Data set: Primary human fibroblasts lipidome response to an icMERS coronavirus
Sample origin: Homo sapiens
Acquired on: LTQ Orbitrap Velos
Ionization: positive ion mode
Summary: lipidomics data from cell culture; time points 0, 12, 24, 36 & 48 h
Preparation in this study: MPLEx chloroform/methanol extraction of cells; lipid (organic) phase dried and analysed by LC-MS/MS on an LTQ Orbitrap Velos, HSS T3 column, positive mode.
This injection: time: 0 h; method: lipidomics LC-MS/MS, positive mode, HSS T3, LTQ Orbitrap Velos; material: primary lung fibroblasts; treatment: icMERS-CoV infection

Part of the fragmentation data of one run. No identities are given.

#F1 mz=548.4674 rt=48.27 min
Peak m/z	Intensity
539.9894	20
531.5054	56
530.6376	100
529.6800	10
528.9786	5
520.5584	4
518.7989	7
513.5786	29
512.6098	7
503.2425	6
493.5060	12
492.5427	6
489.3878	9
488.4572	8
485.5696	6
472.3996	5
460.5196	4
446.4649	4
444.5204	4
417.2835	5
365.3319	6
349.3402	4
291.2294	5
269.1437	6

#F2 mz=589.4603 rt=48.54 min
Peak m/z	Intensity
574.2626	5
572.4729	19
571.4855	100
559.4594	6
553.7024	11
547.6559	4
533.5532	5
531.4597	65
529.6778	18
527.5807	6
515.4934	11
501.8562	8
501.1235	5
492.5642	4
483.2748	4
477.4642	8
470.9825	5
384.4687	4
327.3321	15
251.2136	5

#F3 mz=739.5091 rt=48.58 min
Peak m/z	Intensity
722.0355	30
721.1324	23
703.8005	5
695.1953	7
680.5710	91
679.5690	60
665.7592	9
658.7872	5
652.6745	7
642.6675	13
637.6533	8
608.6547	11
599.6335	4
598.6639	20
597.5818	5
596.4967	6
556.5054	33
554.6465	14
503.5696	7
501.2847	4
466.3211	4
355.3170	5
326.0947	5
185.0513	16
184.0514	100

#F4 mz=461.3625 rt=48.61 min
Peak m/z	Intensity
321.2083	34
307.1873	42
303.1879	79
302.3191	8
289.1493	100
287.9501	5
155.0596	71
148.9699	11
141.0550	80
113.0541	10
99.0461	40
85.0588	34

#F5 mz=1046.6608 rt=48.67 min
Peak m/z	Intensity
885.7895	28
884.8017	100

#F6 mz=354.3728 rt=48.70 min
Peak m/z	Intensity
337.3969	29
336.3140	73
319.3043	7
310.3362	8
308.3040	5
296.0660	9
294.3008	21
285.3422	10
280.2285	5
276.1353	4
266.1325	14
261.3010	7
223.1974	5
175.1104	48
168.1809	6
166.1091	4
119.0872	5
118.0190	5
103.0732	100

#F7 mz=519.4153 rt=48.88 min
Peak m/z	Intensity
510.3740	5
502.5427	25
501.5072	100
500.7972	7
483.5173	5
475.6843	4
461.4666	19
459.3324	6
445.4398	7
432.3264	5
431.3620	5
417.2957	6
377.1166	5
303.0385	5
265.2652	9
246.2231	5
237.1768	5
209.0989	5

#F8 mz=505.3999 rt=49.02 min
Peak m/z	Intensity
497.0906	9
496.2159	5
488.4368	23
487.5255	100
459.8740	5
446.9157	6
445.3741	8

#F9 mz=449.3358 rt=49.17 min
Peak m/z	Intensity
432.4772	11
431.4625	100
404.2558	9
403.3535	6
391.4472	10
389.4310	5
379.4224	8
373.3954	5
361.3530	4
309.3024	28
308.3152	28
307.3730	12
291.2357	85
290.1695	78
289.2794	35
150.1302	8
149.0174	9
143.1755	14
142.1285	35
141.0458	73
137.1265	4
135.0964	5
123.0033	6
111.0684	7
100.1011	13
99.0017	30
86.0949	10
85.1032	16

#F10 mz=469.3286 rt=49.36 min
Peak m/z	Intensity
452.5112	90
451.4492	100
425.3431	5
424.4840	9
423.5144	4
411.4966	12
410.4068	6
407.4838	5
373.4531	5
353.3766	5
330.2017	10
329.2505	61
231.2345	7
171.0208	5
129.0845	4

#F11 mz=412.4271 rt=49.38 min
Peak m/z	Intensity
395.4375	20
394.4497	100
377.4600	4
301.1776	19
300.3688	21

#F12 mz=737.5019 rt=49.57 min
Peak m/z	Intensity
661.4373	15
639.4407	100
605.3776	12
552.5052	6
549.3088	7
345.1833	8
327.1743	16
299.1432	5
184.0734	33

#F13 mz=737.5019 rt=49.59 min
Peak m/z	Intensity
679.5156	54
677.7672	4
639.5608	100
552.6514	42

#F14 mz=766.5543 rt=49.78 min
Peak m/z	Intensity
749.6433	29
748.8210	17
748.0482	12
731.7642	5
730.9308	5
726.6808	5
723.5995	9
720.5764	7
708.6048	26
707.5894	67
706.7486	11
679.5214	89
668.4241	7
661.6370	7
647.5775	8
643.5994	8
625.6057	100
621.5669	5
581.6290	73
580.6238	19
579.6390	31
578.6824	12
566.6604	5
490.4367	6
463.2285	9
413.3286	50
228.9520	5
184.0596	56

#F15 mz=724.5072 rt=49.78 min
Peak m/z	Intensity
679.4438	9
665.4714	14
664.4664	7
661.4377	86
623.3879	5
607.3901	6
605.3751	100
551.3284	8
549.3124	38
541.4780	29
540.4753	27
495.2685	5
184.0733	13
146.9821	11

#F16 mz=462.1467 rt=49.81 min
Peak m/z	Intensity
430.0894	32
360.0292	95
359.0287	34
342.0182	100
341.0174	37
225.0438	6
150.0438	4
149.0449	29

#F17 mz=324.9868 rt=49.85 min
Peak m/z	Intensity
324.9874	32
308.3282	11
307.2939	100
306.2887	46
301.2008	15
296.2536	6
294.3492	5
293.3629	8
289.2777	33
280.1398	13
279.3441	22
278.2534	5
265.0245	23
264.2832	38
255.2939	13
249.3130	4
241.2665	7
237.1001	9
208.0913	12
195.0097	11
193.0463	5
185.1967	18
178.1733	14
163.0522	10
161.1176	5
155.1909	4
128.9985	7
121.1101	6

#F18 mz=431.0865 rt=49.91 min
Peak m/z	Intensity
361.0562	28
360.0847	11
359.0251	6
343.0573	100
342.0833	35
341.0912	22

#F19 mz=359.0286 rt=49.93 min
Peak m/z	Intensity
342.3089	55
341.2380	100
331.7079	19
327.1363	15
321.3336	5
317.3100	30
303.3109	45
301.2500	24
299.9577	12
299.1772	17
291.2903	18
285.0901	21
283.1082	18
281.2249	8
277.3203	12
247.2275	25
217.2178	21
196.9638	11
192.1768	35
190.9907	27
187.1408	14
177.1146	35
175.2039	12
166.1037	7
158.1994	20
130.9581	7
123.1390	13
84.0128	9

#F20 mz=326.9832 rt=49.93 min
Peak m/z	Intensity
326.9846	100
310.9623	1

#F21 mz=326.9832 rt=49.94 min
Peak m/z	Intensity
326.9865	5
309.3044	13
308.3377	5
267.3209	8
253.2854	7
251.0874	100
239.2343	5
208.1774	5
177.0907	15
175.0802	16
133.1101	4

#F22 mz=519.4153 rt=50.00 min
Peak m/z	Intensity
511.2711	54
502.5738	100
501.0131	31
491.7119	33
487.6508	16
477.4942	25
474.4531	66
463.4841	52
461.5161	59
459.5418	80
443.3719	21
435.4215	23
431.4929	38
426.4033	29
407.4516	41
383.3436	22
380.9291	16
375.2695	27
374.3586	25
355.4380	21
335.3377	24
311.3662	18
287.3456	22
260.2256	19
241.2869	16
195.2162	18
179.2244	25
123.0962	17

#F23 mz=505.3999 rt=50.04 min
Peak m/z	Intensity
497.5266	8
496.7568	15
488.5349	28
487.5382	100
477.5200	6
475.6927	11
469.6832	5
459.5423	7
449.4596	5
447.4668	14
421.4750	6
399.9535	5
389.3841	5
381.4316	4
375.4517	5
348.3914	5
257.1613	5
235.1221	8
164.8619	5

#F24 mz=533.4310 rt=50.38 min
Peak m/z	Intensity
525.0687	10
515.5372	100
503.5947	5
501.6000	6
498.5103	5
491.3777	9
487.6954	9
477.6952	7
473.4480	11
459.3870	7
445.5205	5
420.5138	6
352.4075	5
347.3117	5
346.3568	4
293.3113	4
221.2239	5
133.1315	5

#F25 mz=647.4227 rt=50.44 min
Peak m/z	Intensity
647.4232	69
591.3607	100
535.2980	67
479.2353	10

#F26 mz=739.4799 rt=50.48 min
Peak m/z	Intensity
722.3073	8
647.5611	7
641.5482	16
598.5923	100
597.7806	12

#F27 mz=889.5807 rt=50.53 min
Peak m/z	Intensity
839.0846	45
816.0288	41
747.3376	42
741.1975	38
629.5478	91
603.3962	39
519.3481	47
511.1255	41
458.0806	38
345.2791	100
289.2540	98
286.1222	32
202.0002	38
196.1285	34
184.0745	48
171.8795	30
162.8014	34

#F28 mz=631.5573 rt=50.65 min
Peak m/z	Intensity
614.6635	14
613.6949	33
557.6708	15
556.6395	22
347.4072	33
346.3308	100
345.3003	71
343.3351	10
342.3929	13
341.4072	10
328.3452	14
290.3236	25
289.2989	19
272.2216	15
271.2816	12
268.3368	22
267.2738	21
229.1449	9
202.2597	9
189.1796	12
187.1477	11
176.1748	11
175.1544	11
164.1326	13
163.1702	18
161.1785	18
147.0706	11
145.0814	10

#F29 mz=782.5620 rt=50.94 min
Peak m/z	Intensity
723.6312	47
599.7118	8
186.0599	7
184.9953	24
184.0078	100

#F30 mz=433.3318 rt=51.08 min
Peak m/z	Intensity
416.3780	12
415.3916	57
397.4205	5
377.4568	4
323.0477	8
320.8983	10
319.2140	5
307.1178	30
293.2213	30
289.1060	96
275.0966	100
153.1208	5
148.9731	25
141.0614	79
127.0405	61
99.0598	18
85.0537	46

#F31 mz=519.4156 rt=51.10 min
Peak m/z	Intensity
511.0512	5
510.0732	5
508.3004	5
502.6842	18
501.5583	100
483.5604	12
477.4857	4
474.5765	12
473.5479	16
463.5246	8
461.5248	22
459.5344	10
446.5450	5
434.4601	4
431.5152	7
420.4372	5
370.1102	5
277.2861	5
196.1956	4
151.1217	11

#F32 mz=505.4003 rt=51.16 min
Peak m/z	Intensity
488.4466	31
487.5167	100
486.5839	23
469.5051	6
449.5522	13
446.7376	5
445.5032	11
429.4825	13
392.8221	5
221.0686	4
193.0403	5

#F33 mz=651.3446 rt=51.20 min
Peak m/z	Intensity
634.4086	81
633.6840	24
632.6428	7
595.5970	5
322.0388	49
295.2614	100

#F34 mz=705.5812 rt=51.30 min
Peak m/z	Intensity
687.7385	5
686.6866	11
186.0340	4
185.0518	20
184.0452	100

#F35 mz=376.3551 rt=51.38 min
Peak m/z	Intensity
359.3699	100
348.3559	16
341.3130	11
331.3086	10
318.2525	18
316.2827	12
305.3330	9
298.3287	7
293.3086	37
270.3044	36
264.3134	27
258.1045	14
257.1596	12
247.0318	9
213.0856	18
208.0033	11
204.1399	16
188.8634	10
184.1688	14
178.0034	8
139.0161	11
133.0492	8
126.0805	10
123.0171	12
109.1459	18
97.1033	10
95.0295	23
80.9958	8

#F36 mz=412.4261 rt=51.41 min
Peak m/z	Intensity
394.4026	10
370.3692	16
366.4083	8
340.3932	5
301.1409	100
300.3270	21
189.0162	24
171.0045	13
162.8261	4
105.8474	4
95.0849	4

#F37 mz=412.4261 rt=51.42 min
Peak m/z	Intensity
398.4023	4
396.4828	6
395.4592	77
394.4162	100
384.4406	90
383.3926	12
382.6864	5
377.4188	8
376.3953	7
374.3352	6
353.1938	5
342.3761	4
328.3122	9
301.2289	41
258.2512	7
141.0123	12
113.0604	4

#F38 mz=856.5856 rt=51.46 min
Peak m/z	Intensity
797.6227	10
769.5916	44
183.9725	100

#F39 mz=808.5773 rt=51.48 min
Peak m/z	Intensity
749.5656	21
748.6678	4
625.6734	6
184.9930	17
183.9720	100

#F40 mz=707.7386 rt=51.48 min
Peak m/z	Intensity
354.3730	16
187.0813	11
186.0777	45
185.0770	41
184.0734	100

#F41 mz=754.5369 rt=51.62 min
Peak m/z	Intensity
695.5513	46
694.4915	9
571.6169	12
570.5530	5
183.9759	100

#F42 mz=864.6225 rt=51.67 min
Peak m/z	Intensity
829.5953	5
802.5114	5
722.3505	7
681.3846	7
606.6749	7
538.2641	7
522.5220	19
459.3854	6
433.0902	5
369.7098	5
284.2946	8
274.1418	6
236.0295	12
228.2745	6
204.0019	5
185.0453	6
184.0735	100
147.1937	6
109.0900	6

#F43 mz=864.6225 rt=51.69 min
Peak m/z	Intensity
846.6991	8
806.6589	42
779.7092	8
702.7368	9
679.7291	35
541.2772	4
540.5701	100
522.6475	11

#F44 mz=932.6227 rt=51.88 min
Peak m/z	Intensity
915.8064	27
914.8589	52
896.7936	19
889.6222	11
874.9885	15
873.8409	16
873.0504	24
872.0565	15
870.9555	14
848.7334	13
838.7904	16
829.5322	13
802.7615	12
796.8712	11
770.6802	21
732.6841	12
726.7017	10
669.6096	11
655.6222	25
649.6035	9
635.4731	10
626.6483	12
608.6175	10
542.8361	12
504.3489	10
483.2394	10
296.3475	10
287.0229	100

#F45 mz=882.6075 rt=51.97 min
Peak m/z	Intensity
866.8258	7
864.8892	28
864.2463	11
840.2045	26
824.5754	9
823.7238	8
808.9459	7
806.2324	14
804.5294	6
800.6965	9
797.3105	9
796.5932	16
795.7194	100
794.5762	10
785.7504	6
777.6340	6
751.7134	10
749.8705	8
699.6615	9
647.5914	10
628.4706	8
626.3539	7
596.3672	6
594.6570	8
570.3921	15
476.3187	7
473.8420	11
184.0050	61

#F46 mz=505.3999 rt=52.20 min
Peak m/z	Intensity
497.4268	10
496.7151	7
488.4411	9
487.3965	100
477.6550	8
472.3755	4
469.4899	7
449.4439	9
448.4425	9
447.4959	12
439.4976	5
431.4781	5
417.3646	7
309.2551	4
266.2581	9
265.3053	6

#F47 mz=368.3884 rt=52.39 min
Peak m/z	Intensity
353.1751	59
352.3710	33
340.4031	69
326.2990	62
309.3193	68
307.3183	67
296.7128	24
290.3520	26
287.3565	30
283.1448	50
266.1937	32
248.3133	63
240.1055	40
239.1083	23
215.2505	53
207.1099	58
200.1958	30
195.0594	29
182.0089	27
158.0930	59
132.1215	100
130.0955	30
122.0531	27
113.0917	60
102.0744	45
85.0529	23

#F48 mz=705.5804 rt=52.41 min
Peak m/z	Intensity
687.7086	12
686.6808	4
185.9792	10
184.9965	27
184.0020	100

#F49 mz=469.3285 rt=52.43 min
Peak m/z	Intensity
460.3520	5
452.4762	85
451.4839	100
434.4953	6
427.3484	5
413.5075	8
411.6541	7
399.3789	5
330.2946	8
329.2798	92
259.3035	6
239.2772	4
217.2712	8

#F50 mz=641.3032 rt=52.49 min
Peak m/z	Intensity
624.2485	100
623.0363	5
340.0353	38
267.2427	79
249.2683	6

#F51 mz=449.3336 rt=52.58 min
Peak m/z	Intensity
432.2135	8
431.4792	100
403.4568	12
351.3215	15
337.3303	11
323.3034	16
309.2528	47
308.2972	20
307.2100	10
305.3775	8
295.3543	16
291.2299	45
290.2633	61
289.3248	32
281.2493	20
267.2939	11
253.2823	11
239.2735	10
235.2798	8
225.2301	13
221.1968	9
211.2604	9
149.0731	9
143.1216	10
142.1843	40
141.1003	58
99.1162	13
86.0813	9
